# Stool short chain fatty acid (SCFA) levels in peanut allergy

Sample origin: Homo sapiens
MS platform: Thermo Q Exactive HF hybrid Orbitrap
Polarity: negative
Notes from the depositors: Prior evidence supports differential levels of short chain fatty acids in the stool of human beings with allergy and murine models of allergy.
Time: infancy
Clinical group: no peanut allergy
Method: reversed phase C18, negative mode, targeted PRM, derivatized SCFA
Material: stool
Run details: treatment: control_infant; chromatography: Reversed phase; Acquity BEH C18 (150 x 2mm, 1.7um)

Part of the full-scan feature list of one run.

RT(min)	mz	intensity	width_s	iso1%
10.62	361.064	1.1e4	2	-
10.62	316.057	9.0e3	2	-
10.62	223.028	8.5e3	1	-
10.62	232.935	7.7e3	5	-
10.62	230.987	7.2e3	3	-
10.63	298.047	9.6e3	2	-
10.63	199.899	8.8e3	28	-
10.63	273.919	8.7e3	3	-
10.63	261.893	6.7e3	3	-
10.64	296.891	1.1e4	28	-
10.64	392.005	1.0e4	3	-
10.64	153.868	9.0e3	15	-
10.64	374.014	8.0e3	3	-
10.65	331.039	9.5e3	11	-
10.65	216.993	8.8e3	9	-
10.65	281.042	8.0e3	3	-
10.65	258.981	1.2e4	16	-
10.65	203.013	8.9e3	24	-
10.65	264.935	7.3e3	3	-
10.66	262.120	3.0e4	3	-
10.66	237.925	8.3e3	5	-
10.66	234.912	7.5e3	3	-
10.66	346.998	7.3e3	3	-
10.66	174.998	6.4e3	2	-
10.66	459.028	9.1e3	3	-
10.66	407.036	8.6e3	3	-
10.66	185.027	8.0e3	7	-
10.67	190.948	8.1e3	4	-
10.67	160.892	6.6e3	3	-
10.67	352.989	9.4e3	10	-
10.68	261.189	2.7e4	3	-
10.68	188.887	7.9e3	8	-
10.68	365.141	6.9e3	2	-
10.68	281.006	1.6e4	8	-
10.68	368.890	9.2e3	2	-
10.68	193.926	7.3e3	4	-
10.68	230.909	7.1e3	4	-
10.68	267.909	6.8e3	1	-
10.69	212.997	8.1e3	6	-
10.69	265.890	7.9e3	4	-
10.69	252.096	2.7e4	5	-
10.69	198.922	1.1e4	30	-
10.69	319.080	1.0e4	3	-
10.69	308.917	9.8e3	26	-
10.69	327.028	7.6e3	4	-
10.69	397.051	7.1e3	4	-
10.69	403.234	1.2e4	3	-
10.69	356.980	1.0e4	3	-
10.69	304.915	9.0e3	2	-
10.70	361.050	7.4e3	3	-
10.70	229.009	2.6e4	8	-
10.70	372.975	9.4e3	3	-
10.70	242.875	8.5e3	5	-
10.71	208.073	2.5e4	3	-
10.71	230.989	9.0e3	2	-
10.71	331.059	8.7e3	5	-
10.71	293.003	8.3e3	2	-
10.71	493.014	7.5e3	8	-
10.71	459.028	9.0e3	2	-
10.71	217.009	7.0e3	3	-
10.71	187.941	6.6e3	3	-
10.72	255.151	1.3e4	3	-
10.72	356.831	8.3e3	2	-
10.72	248.080	1.2e4	65	-
10.72	287.122	9.5e3	6	-
10.72	239.015	8.3e3	9	-
10.72	285.037	7.6e3	3	-
10.73	442.895	1.2e4	6	-
10.73	393.056	7.7e3	4	-
10.73	259.856	7.1e3	2	-
10.73	229.145	1.8e4	4	-
10.73	299.017	1.1e4	19	-
10.73	174.998	8.3e3	2	-
10.73	469.014	8.5e3	2	-
10.74	334.994	8.8e3	4	-
10.74	377.045	8.3e3	3	-
10.74	446.907	9.3e3	14	-
10.74	187.018	9.0e3	8	-
10.74	366.984	8.0e3	8	-
10.75	422.184	1.8e4	3	-
10.75	365.141	9.0e3	5	-
10.75	407.035	7.7e3	2	-
10.75	365.061	6.7e3	2	-
10.75	327.008	9.4e3	4	-
10.76	315.182	1.3e4	3	-
10.76	342.984	1.4e4	17	-
10.76	248.996	9.7e3	5	-
10.76	409.051	9.3e3	26	-
10.76	264.935	8.4e3	5	-
10.76	257.026	7.2e3	2	-
10.76	174.914	6.9e3	4	-
10.76	214.994	2.4e4	9	-
10.76	330.900	8.0e3	1	-
10.77	368.890	9.3e3	3	-
10.77	485.005	8.7e3	2	-
10.77	367.060	8.6e3	4	-
10.77	344.007	7.6e3	4	-
10.77	219.045	7.5e3	2	-
10.77	172.830	7.0e3	2	-
10.77	289.032	6.3e3	4	-
